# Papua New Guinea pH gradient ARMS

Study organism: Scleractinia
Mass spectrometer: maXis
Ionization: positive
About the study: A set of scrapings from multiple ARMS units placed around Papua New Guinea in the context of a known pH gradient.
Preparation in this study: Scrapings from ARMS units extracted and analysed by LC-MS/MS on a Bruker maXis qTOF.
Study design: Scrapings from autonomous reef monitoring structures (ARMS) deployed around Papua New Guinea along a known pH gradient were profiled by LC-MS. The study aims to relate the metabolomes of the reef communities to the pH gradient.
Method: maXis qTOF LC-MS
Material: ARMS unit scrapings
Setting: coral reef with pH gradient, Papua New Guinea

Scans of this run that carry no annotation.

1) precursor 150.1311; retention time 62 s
[135.105,100%]
[134.096,84%]
[120.080,28%]
[122.019,25%]
[119.073,17%]
[106.068,15%]
[107.045,15%]
[122.091,14%]
[115.049,13%]
[136.106,13%]
[133.086,12%]

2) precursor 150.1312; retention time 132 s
[135.103,100%]
[121.081,13%]
[105.059,12%]
[119.073,12%]
[136.111,12%]
[134.096,11%]
[120.086,10%]
[95.013,8%]
[137.136,5%]
[135.030,4%]

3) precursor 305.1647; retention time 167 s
[280.939,100%]
[114.029,97%]
[156.998,97%]
[199.066,91%]
[142.051,87%]
[177.905,83%]
[242.933,81%]
[197.044,80%]
[165.053,78%]
[161.878,75%]
[144.009,70%]
[164.144,70%]
[216.854,70%]
[178.136,68%]
[244.920,65%]
[201.051,64%]
[262.079,64%]
[173.015,62%]
[159.115,59%]
[228.880,59%]
[196.919,58%]
[213.055,45%]
[301.172,43%]
[201.000,33%]

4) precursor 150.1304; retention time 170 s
[135.102,100%]
[134.094,65%]
[150.127,16%]
[136.105,14%]
[91.057,8%]
[117.067,8%]
[127.865,8%]
[107.075,7%]
[104.052,7%]
[133.086,6%]
[106.063,6%]
[132.898,5%]
[94.067,5%]
[120.079,5%]
[116.931,4%]
[106.127,3%]
[141.120,2%]

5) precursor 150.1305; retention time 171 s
[135.102,100%]
[134.095,73%]
[120.081,27%]
[134.938,14%]
[136.102,11%]
[107.078,11%]
[91.054,8%]
[122.098,7%]
[118.059,7%]
[94.062,6%]
[135.964,6%]
[119.069,6%]
[138.087,5%]
[136.992,4%]

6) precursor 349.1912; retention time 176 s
[293.898,100%]
[137.059,94%]
[212.039,94%]
[264.125,90%]
[212.065,85%]
[156.099,81%]
[128.997,79%]
[219.116,79%]
[193.100,76%]
[200.138,73%]
[222.903,73%]
[98.016,67%]
[208.064,67%]
[189.050,60%]
[198.121,60%]
[290.140,58%]
[171.938,57%]
[282.974,57%]
[302.344,57%]
[130.082,55%]
[256.916,55%]
[319.866,55%]
[236.876,54%]
[236.910,54%]
[344.114,54%]
[148.117,52%]
[101.952,51%]
[216.924,49%]
[244.008,48%]
[292.065,46%]
[172.923,36%]
[278.834,34%]
[344.872,33%]
[294.884,24%]

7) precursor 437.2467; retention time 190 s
[269.032,100%]
[232.106,92%]
[372.917,89%]
[309.084,82%]
[114.056,80%]
[161.122,80%]
[209.093,73%]
[159.089,68%]
[130.084,66%]
[271.145,66%]
[179.069,63%]
[329.090,63%]
[153.139,62%]
[186.117,62%]
[223.070,62%]
[349.179,61%]
[354.851,61%]
[167.105,59%]
[295.192,58%]
[158.092,56%]
[219.098,52%]
[213.052,51%]
[380.155,51%]
[277.089,49%]
[198.943,46%]
[350.181,45%]
[165.087,38%]
[162.910,25%]
[207.038,25%]
[295.917,25%]

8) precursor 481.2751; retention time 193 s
[240.976,100%]
[340.965,99%]
[148.001,96%]
[296.112,96%]
[313.124,91%]
[255.111,79%]
[312.150,79%]
[234.160,76%]
[403.813,76%]
[244.919,72%]
[436.176,68%]
[346.796,66%]
[343.996,65%]
[292.875,63%]
[417.993,63%]
[416.444,62%]
[448.199,62%]
[226.040,60%]
[295.110,60%]
[173.119,57%]
[215.136,57%]
[286.864,57%]
[376.099,57%]
[433.897,57%]
[267.112,56%]
[367.208,56%]
[136.073,50%]
[355.024,50%]
[378.960,49%]
[251.115,46%]
[291.045,40%]
[395.154,38%]
[231.930,37%]
[284.123,31%]
[240.211,26%]

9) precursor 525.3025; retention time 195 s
[411.970,100%]
[273.125,93%]
[187.151,81%]
[202.927,80%]
[337.169,74%]
[400.338,69%]
[229.151,63%]
[383.983,63%]
[482.865,62%]
[381.931,61%]
[438.979,61%]
[227.101,59%]
[414.126,58%]
[166.941,57%]
[414.847,57%]
[203.108,56%]
[347.928,56%]
[364.367,56%]
[412.249,52%]
[129.051,49%]
[139.115,49%]
[312.896,49%]
[236.922,47%]
[233.133,44%]
[397.131,44%]
[519.142,43%]
[355.013,40%]
[275.994,38%]
[476.679,38%]
[523.304,37%]
[406.153,33%]
[323.232,32%]
[351.176,25%]
[519.927,25%]
[322.806,23%]

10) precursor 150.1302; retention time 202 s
[135.103,100%]
[134.096,41%]
[120.081,26%]
[136.105,11%]
[106.064,10%]
[107.073,6%]
[118.070,6%]
[110.033,5%]
[91.055,4%]
[101.956,4%]
[103.054,4%]
[106.008,4%]
[104.050,4%]
[135.176,2%]

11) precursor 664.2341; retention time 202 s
[386.118,100%]
[445.856,99%]
[387.238,69%]
[598.989,69%]
[586.840,67%]
[488.149,66%]
[351.079,65%]
[580.829,62%]
[107.964,61%]
[506.894,60%]
[555.850,58%]
[474.161,57%]
[405.095,56%]
[337.114,53%]
[454.232,53%]
[440.238,49%]
[311.131,48%]
[613.271,47%]
[622.031,47%]
[662.189,47%]
[387.293,46%]
[441.304,46%]
[279.120,45%]
[528.849,44%]
[547.320,44%]
[281.022,43%]
[474.985,42%]
[461.219,39%]
[575.875,38%]
[374.934,35%]
[387.011,34%]
[392.185,34%]
[476.153,25%]
[655.380,25%]
[570.852,21%]

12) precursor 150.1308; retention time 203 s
[135.102,100%]
[134.095,25%]
[150.128,22%]
[136.107,20%]
[120.078,19%]
[121.086,8%]
[107.089,7%]
[115.051,7%]
[107.899,6%]
[122.098,6%]
[118.063,6%]
[105.031,5%]
[107.068,5%]
[148.117,4%]
[91.051,4%]
[104.010,3%]
[121.887,3%]

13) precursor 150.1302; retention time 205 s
[135.104,100%]
[134.095,49%]
[136.105,21%]
[120.080,17%]
[107.079,14%]
[118.064,8%]
[106.064,7%]
[122.010,7%]
[135.153,6%]
[138.122,6%]
[134.938,5%]
[104.050,4%]
[121.082,4%]
[137.085,4%]
[136.032,3%]
[119.067,3%]

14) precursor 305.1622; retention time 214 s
[275.138,100%]
[150.008,97%]
[151.073,91%]
[244.926,87%]
[147.035,83%]
[148.072,79%]
[190.172,79%]
[157.892,74%]
[228.898,74%]
[226.933,70%]
[186.006,67%]
[194.080,67%]
[275.713,64%]
[303.128,63%]
[303.200,63%]
[276.176,61%]
[150.101,57%]
[259.931,57%]
[215.055,56%]
[237.078,53%]
[143.120,46%]
[209.059,40%]
[260.008,37%]
[225.218,27%]
[259.059,24%]

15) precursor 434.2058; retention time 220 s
[159.082,100%]
[162.019,33%]
[127.111,23%]
[287.141,20%]
[225.099,15%]
[245.053,14%]
[268.869,14%]
[153.060,13%]
[233.060,13%]
[116.018,13%]
[310.879,13%]
[202.121,12%]
[170.028,12%]
[180.051,12%]
[341.050,12%]
[130.052,11%]
[150.025,11%]
[339.222,11%]
[355.373,11%]
[144.010,11%]
[136.057,11%]
[304.063,11%]
[161.080,11%]
[351.855,11%]
[200.076,10%]
[288.140,10%]
[339.090,10%]
[203.142,10%]
[238.874,10%]
[371.401,10%]
[179.050,10%]
[142.031,9%]
[184.111,9%]
[197.120,9%]
[274.920,9%]
[132.886,9%]

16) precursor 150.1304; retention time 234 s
[135.104,100%]
[134.095,50%]
[120.080,25%]
[136.106,20%]
[91.055,8%]
[134.156,6%]
[121.087,6%]
[117.069,6%]
[92.057,5%]
[103.056,5%]
[105.060,5%]
[136.971,5%]
[148.112,5%]
[86.975,5%]
[93.067,4%]
[96.996,4%]
[107.089,4%]
[123.101,4%]
[118.064,4%]
[135.075,4%]
[137.104,4%]
[116.933,3%]
[136.180,2%]

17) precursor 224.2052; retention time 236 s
[210.183,100%]
[101.948,93%]
[208.205,33%]
[115.967,32%]
[203.173,31%]
[181.029,30%]
[154.123,29%]
[119.123,28%]
[161.931,28%]
[215.198,27%]
[112.114,27%]
[209.206,27%]
[135.008,26%]
[167.185,26%]
[168.929,26%]
[222.180,26%]
[182.150,25%]
[96.080,24%]
[117.073,24%]
[166.165,24%]
[97.084,22%]
[98.972,22%]
[208.173,21%]
[122.105,21%]

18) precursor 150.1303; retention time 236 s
[135.103,100%]
[134.096,57%]
[120.079,19%]
[150.128,10%]
[148.114,8%]
[121.093,8%]
[106.068,7%]
[107.077,7%]
[136.106,7%]
[118.075,7%]
[91.055,6%]
[103.056,6%]
[119.071,6%]
[134.068,5%]
[136.927,4%]
[108.084,2%]

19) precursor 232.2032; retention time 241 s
[209.195,100%]
[223.191,45%]
[210.188,17%]
[208.206,11%]
[194.192,10%]
[195.181,10%]
[224.200,9%]
[206.187,8%]
[196.167,6%]
[168.139,6%]
[188.977,6%]
[212.164,5%]
[133.120,5%]
[172.040,5%]
[181.161,5%]
[140.919,5%]
[149.015,5%]
[200.189,5%]
[101.948,5%]
[144.000,5%]
[208.168,5%]
[147.129,5%]
[219.196,5%]
[230.190,5%]
[220.198,4%]
[174.947,4%]
[182.159,4%]
[119.089,4%]
[160.143,4%]
[221.160,4%]
[97.992,4%]
[113.961,4%]

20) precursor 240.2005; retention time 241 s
[194.189,100%]
[208.186,90%]
[222.185,50%]
[146.102,17%]
[231.190,16%]
[223.184,16%]
[206.201,16%]
[138.126,14%]
[187.143,13%]
[192.893,11%]
[114.960,11%]
[140.126,11%]
[166.138,10%]
[196.171,10%]
[174.150,10%]
[206.185,10%]
[180.159,9%]
[195.193,9%]
[221.847,9%]
[167.141,9%]
[173.146,9%]
[206.190,9%]
[177.170,8%]
[207.193,8%]
[159.127,8%]
[110.970,8%]
[195.230,8%]
[203.165,8%]
[96.082,8%]
[115.963,8%]
[183.033,7%]
[138.984,7%]
[155.032,7%]
[121.104,7%]
[152.038,7%]
[119.117,7%]

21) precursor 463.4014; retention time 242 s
[445.379,100%]
[214.921,97%]
[350.863,92%]
[298.928,85%]
[333.085,83%]
[303.061,81%]
[382.242,80%]
[354.953,79%]
[461.397,75%]
[459.904,73%]
[170.064,72%]
[223.183,72%]
[323.124,69%]
[325.203,69%]
[194.927,68%]
[332.065,63%]
[359.244,63%]
[261.155,61%]
[353.365,61%]
[237.085,60%]
[308.805,59%]
[332.805,59%]
[345.005,59%]
[427.360,59%]
[177.093,57%]
[190.957,57%]
[386.147,57%]
[334.965,55%]
[212.207,53%]
[333.052,53%]
[417.140,53%]
[250.202,51%]
[238.189,49%]
[375.181,49%]
[377.297,49%]
[430.236,49%]

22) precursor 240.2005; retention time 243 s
[208.187,100%]
[194.190,89%]
[222.183,26%]
[231.189,23%]
[166.135,21%]
[209.195,11%]
[196.196,11%]
[196.169,8%]
[146.126,8%]
[187.168,8%]
[145.099,8%]
[112.118,8%]
[105.068,7%]
[201.924,7%]
[205.044,7%]
[118.108,7%]
[126.091,7%]
[132.110,7%]
[180.161,7%]
[167.144,7%]
[120.094,7%]
[156.889,7%]
[206.199,7%]
[134.091,6%]
[173.149,6%]
[225.147,6%]
[232.927,6%]
[190.996,6%]
[158.922,6%]
[199.165,6%]
[236.206,6%]
[174.900,6%]
[166.163,6%]
[175.105,6%]
[195.191,6%]
[201.032,6%]

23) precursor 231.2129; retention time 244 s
[209.196,100%]
[223.186,52%]
[224.192,38%]
[117.995,34%]
[205.238,33%]
[222.198,33%]
[166.158,33%]
[188.919,32%]
[210.192,31%]
[137.123,29%]
[217.188,29%]
[176.937,28%]
[196.168,28%]
[129.049,27%]
[121.106,26%]
[158.927,26%]
[110.100,25%]
[188.980,25%]
[193.045,25%]
[133.139,22%]
[138.038,22%]
[150.003,22%]
[188.100,22%]
[160.981,22%]
[115.956,21%]
[189.062,21%]
[126.973,19%]
[186.939,19%]
[220.211,19%]
[229.106,18%]
[156.886,18%]
[208.214,18%]
[222.177,18%]
[227.185,18%]
[115.056,17%]

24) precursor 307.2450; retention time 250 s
[305.155,100%]
[298.232,73%]
[298.729,31%]
[276.212,23%]
[299.235,23%]
[258.204,21%]
[184.882,17%]
[91.059,16%]
[157.997,15%]
[297.227,15%]
[265.723,15%]
[277.222,14%]
[187.026,14%]
[204.150,14%]
[211.153,14%]
[231.180,14%]
[284.785,13%]
[285.220,13%]
[272.895,13%]
[183.938,13%]
[285.729,13%]
[289.227,12%]
[240.909,12%]
[256.895,12%]
[284.231,12%]
[203.136,12%]
[298.770,12%]
[155.029,11%]
[192.095,11%]
[190.144,11%]
[203.017,11%]
[283.956,11%]

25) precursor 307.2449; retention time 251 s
[305.154,100%]
[289.227,24%]
[157.050,16%]
[275.713,15%]
[216.145,13%]
[286.237,13%]
[201.155,13%]
[153.090,12%]
[285.221,12%]
[291.963,12%]
[303.262,12%]
[227.947,12%]
[244.916,12%]
[137.020,11%]
[161.139,11%]
[276.705,11%]
[160.989,11%]
[289.733,11%]
[291.124,11%]
[123.039,10%]
[276.219,10%]
[299.234,10%]
[243.091,10%]
[259.934,10%]
[262.217,10%]
[290.255,10%]
[173.030,9%]
[189.127,9%]
[289.127,9%]
[157.103,9%]
[292.147,8%]
[298.240,8%]
[182.158,8%]
[209.004,8%]
[210.119,8%]
[246.895,8%]

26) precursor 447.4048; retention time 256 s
[429.380,100%]
[135.109,96%]
[195.116,92%]
[440.276,76%]
[162.915,75%]
[164.931,70%]
[127.031,63%]
[178.083,63%]
[222.188,63%]
[213.988,61%]
[246.851,61%]
[296.157,61%]
[398.178,61%]
[239.228,58%]
[183.933,57%]
[212.196,57%]
[428.862,56%]
[238.207,52%]
[403.802,51%]
[263.130,49%]
[345.833,49%]
[416.221,47%]
[280.095,42%]
[429.130,42%]
[223.189,41%]
[445.272,41%]
[207.990,39%]
[365.701,38%]
[335.070,24%]
[334.328,22%]

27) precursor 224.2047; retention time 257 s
[101.948,100%]
[206.190,76%]
[215.195,71%]
[119.117,68%]
[145.055,66%]
[202.162,64%]
[145.130,61%]
[165.937,53%]
[210.183,52%]
[99.972,49%]
[116.934,49%]
[122.072,48%]
[134.941,48%]
[176.104,48%]
[170.152,47%]
[123.114,47%]
[190.048,45%]
[194.067,45%]
[171.070,41%]
[211.191,41%]
[154.985,40%]
[187.058,38%]
[222.182,38%]
[92.061,38%]
[161.964,37%]
[194.191,37%]
[154.136,36%]

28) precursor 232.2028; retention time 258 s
[209.195,100%]
[223.190,61%]
[196.170,29%]
[208.204,25%]
[210.181,20%]
[195.195,19%]
[207.052,19%]
[152.952,19%]
[164.967,18%]
[98.972,17%]
[146.020,17%]
[224.195,17%]
[230.200,17%]
[118.098,17%]
[140.921,17%]
[136.092,15%]
[158.929,15%]
[215.079,15%]
[195.135,14%]
[214.189,14%]
[142.046,14%]
[204.014,14%]
[172.949,13%]
[206.191,13%]
[200.189,13%]
[101.950,13%]
[194.188,13%]
[205.038,13%]
[126.964,13%]
[157.088,12%]
[197.173,12%]
[162.045,12%]
[190.106,12%]
[166.132,12%]
[112.110,11%]
[188.969,11%]

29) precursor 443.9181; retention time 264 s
[401.886,100%]
[274.978,51%]
[259.956,30%]
[247.970,22%]
[273.972,20%]
[315.997,19%]
[246.963,16%]
[299.975,14%]
[402.889,12%]
[428.881,11%]
[284.955,10%]
[121.061,9%]
[275.988,9%]
[384.864,9%]
[298.958,9%]
[359.841,8%]
[257.952,7%]
[206.930,7%]
[148.076,6%]
[330.120,6%]
[386.850,6%]
[220.190,6%]
[301.978,6%]
[242.038,6%]
[257.058,6%]
[147.074,6%]
[161.099,5%]
[229.112,5%]
[119.074,5%]
[133.049,5%]
[345.956,5%]
[122.067,5%]
[157.063,5%]
[162.094,5%]
[244.855,5%]
[369.108,5%]

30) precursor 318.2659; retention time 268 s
[264.230,100%]
[208.182,26%]
[180.141,24%]
[300.248,23%]
[306.260,22%]
[207.164,21%]
[318.262,21%]
[267.263,20%]
[107.086,20%]
[258.726,20%]
[287.232,20%]
[264.283,20%]
[300.755,20%]
[291.739,19%]
[123.977,19%]
[218.907,19%]
[298.278,19%]
[189.144,18%]
[221.189,18%]
[135.114,18%]
[262.221,18%]
[263.208,18%]
[93.068,17%]
[95.088,17%]
[304.251,17%]
[109.104,17%]
[264.773,17%]
[99.986,16%]
[123.116,16%]
[138.096,16%]
[305.255,16%]
[98.976,16%]
[291.233,16%]
[171.065,16%]
[235.182,16%]
[243.213,16%]

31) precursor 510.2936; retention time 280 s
[474.261,100%]
[456.248,77%]
[476.262,55%]
[337.249,54%]
[475.266,54%]
[472.242,52%]
[193.094,51%]
[378.097,50%]
[508.265,50%]
[353.066,45%]
[504.266,45%]
[413.295,44%]
[412.285,42%]
[356.180,41%]
[387.967,41%]
[247.120,39%]
[362.189,39%]
[312.115,39%]
[107.966,38%]
[380.077,37%]
[454.243,37%]
[461.288,37%]
[337.146,37%]
[293.219,36%]
[354.147,36%]
[434.233,35%]
[223.102,35%]
[277.185,35%]
[234.109,34%]
[425.309,34%]
[91.059,33%]
[267.119,33%]
[450.123,33%]
[420.202,31%]
[426.105,31%]
[374.223,31%]

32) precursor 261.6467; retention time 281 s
[147.119,100%]
[175.091,100%]
[213.107,94%]
[216.089,90%]
[212.100,87%]
[231.134,87%]
[182.032,85%]
[226.124,85%]
[137.011,84%]
[145.095,84%]
[168.009,84%]
[171.148,82%]
[213.165,81%]
[180.952,79%]
[193.020,79%]
[123.076,78%]
[186.188,76%]
[244.129,76%]
[162.020,75%]
[196.006,75%]
[150.003,74%]
[160.070,74%]
[259.165,74%]
[245.080,72%]
[108.090,71%]
[159.107,69%]
[237.201,69%]

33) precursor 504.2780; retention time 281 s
[327.060,100%]
[326.866,94%]
[424.148,94%]
[244.179,92%]
[487.950,92%]
[344.100,89%]
[178.014,88%]
[298.828,86%]
[348.128,84%]
[413.056,83%]
[502.473,81%]
[288.863,78%]
[321.131,78%]
[191.067,77%]
[445.272,75%]
[330.326,73%]
[187.091,72%]
[291.127,69%]
[337.256,69%]
[486.244,69%]
[207.055,67%]
[295.175,64%]
[373.141,64%]
[487.752,61%]
[280.102,59%]
[355.200,59%]
[205.974,58%]
[263.999,56%]
[417.062,56%]
[458.275,56%]
[474.179,56%]
[476.187,56%]
[318.263,55%]
[236.114,53%]
[468.238,53%]
[293.158,52%]

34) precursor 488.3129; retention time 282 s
[470.283,100%]
[413.264,76%]
[414.268,73%]
[195.005,39%]
[176.025,37%]
[139.017,36%]
[470.366,33%]
[471.294,33%]
[325.174,32%]
[314.902,31%]
[375.266,31%]
[279.031,29%]
[385.161,29%]
[396.437,29%]
[295.233,27%]
[154.999,26%]
[312.196,26%]
[200.952,26%]
[264.158,26%]
[459.230,25%]
[226.037,24%]
[226.124,24%]
[471.850,24%]
[395.269,23%]
[439.926,23%]
[336.088,23%]
[419.276,22%]
[432.284,22%]
[470.476,22%]
[188.925,21%]
[351.124,21%]
[434.258,21%]
[462.276,21%]
[289.205,20%]
[317.089,20%]
[382.241,19%]

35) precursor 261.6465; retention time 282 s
[169.090,100%]
[200.932,85%]
[147.030,83%]
[147.078,81%]
[260.140,81%]
[244.135,74%]
[223.906,71%]
[229.072,68%]
[180.941,64%]
[213.046,64%]
[218.931,64%]
[162.933,55%]
[186.949,55%]
[255.955,55%]
[197.970,54%]
[238.954,51%]
[236.937,39%]
[173.125,25%]

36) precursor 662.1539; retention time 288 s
[548.094,100%]
[546.097,63%]
[617.113,59%]
[615.115,45%]
[547.100,42%]
[660.139,41%]
[550.094,39%]
[431.068,35%]
[433.068,26%]
[632.146,23%]
[503.084,22%]
[518.093,20%]
[643.123,20%]
[363.063,20%]
[619.100,20%]
[549.099,19%]
[551.086,19%]
[645.105,19%]
[558.070,19%]
[545.115,17%]
[288.924,16%]
[646.107,16%]
[647.124,16%]
[570.090,16%]
[616.127,15%]
[531.054,15%]
[502.084,15%]
[599.087,15%]
[462.070,14%]
[557.112,14%]
[458.076,13%]
[504.075,13%]
[618.071,12%]
[625.094,12%]
[419.212,12%]
[443.053,12%]

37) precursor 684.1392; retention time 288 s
[682.124,100%]
[381.728,8%]
[456.241,8%]
[263.140,7%]
[578.065,6%]
[666.129,6%]
[342.698,6%]
[597.081,6%]
[232.064,6%]
[486.826,6%]
[207.087,6%]
[351.068,6%]
[681.594,6%]
[473.252,5%]
[540.081,5%]
[619.230,5%]
[624.018,5%]
[303.044,5%]
[526.852,5%]
[646.181,5%]
[531.884,5%]
[475.580,5%]
[334.878,5%]
[504.272,5%]
[619.104,5%]
[276.917,5%]
[419.383,5%]
[682.319,5%]
[398.143,5%]
[681.134,5%]
[620.261,4%]
[429.230,4%]
[520.158,4%]
[578.309,4%]
[593.740,4%]
[648.152,4%]

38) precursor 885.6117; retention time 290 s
[196.076,100%]
[545.855,96%]
[749.061,95%]
[658.227,89%]
[471.885,82%]
[496.867,80%]
[733.656,79%]
[350.137,73%]
[226.945,70%]
[764.379,70%]
[541.849,68%]
[430.166,62%]
[565.842,62%]
[415.881,61%]
[403.222,59%]
[514.315,59%]
[853.014,59%]
[655.121,57%]
[864.720,54%]
[463.466,48%]
[528.859,48%]
[733.214,48%]
[754.086,48%]
[659.800,41%]
[808.686,41%]
[218.245,29%]

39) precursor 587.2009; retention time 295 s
[171.109,100%]
[487.157,99%]
[428.990,93%]
[463.308,93%]
[131.089,85%]
[300.133,83%]
[458.241,81%]
[566.439,81%]
[403.310,79%]
[268.905,76%]
[474.881,74%]
[466.242,69%]
[569.172,69%]
[459.140,68%]
[486.172,67%]
[450.930,64%]
[335.238,62%]
[482.116,60%]
[525.827,60%]
[468.204,57%]
[412.042,56%]
[419.203,54%]
[422.883,54%]
[207.164,53%]
[370.887,53%]
[158.959,51%]
[338.914,51%]
[431.934,51%]
[331.104,50%]
[382.853,50%]
[527.816,50%]
[585.240,50%]
[201.043,49%]
[513.366,47%]
[480.374,46%]
[454.839,44%]

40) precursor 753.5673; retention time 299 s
[481.238,100%]
[505.846,98%]
[386.252,96%]
[420.145,94%]
[712.771,91%]
[209.076,89%]
[516.858,89%]
[449.144,87%]
[336.182,85%]
[545.701,85%]
[503.990,83%]
[510.845,83%]
[654.672,83%]
[398.905,81%]
[433.333,80%]
[521.034,78%]
[532.008,78%]
[751.448,78%]
[288.914,76%]
[610.185,76%]
[245.144,74%]
[253.100,74%]
[659.202,74%]
[623.302,70%]
[509.132,69%]
[593.890,69%]
[629.838,69%]
[553.268,67%]
[578.854,67%]
[653.161,67%]
[348.867,65%]
[521.111,65%]
[644.012,61%]
[689.104,61%]
[362.211,59%]
[389.482,59%]
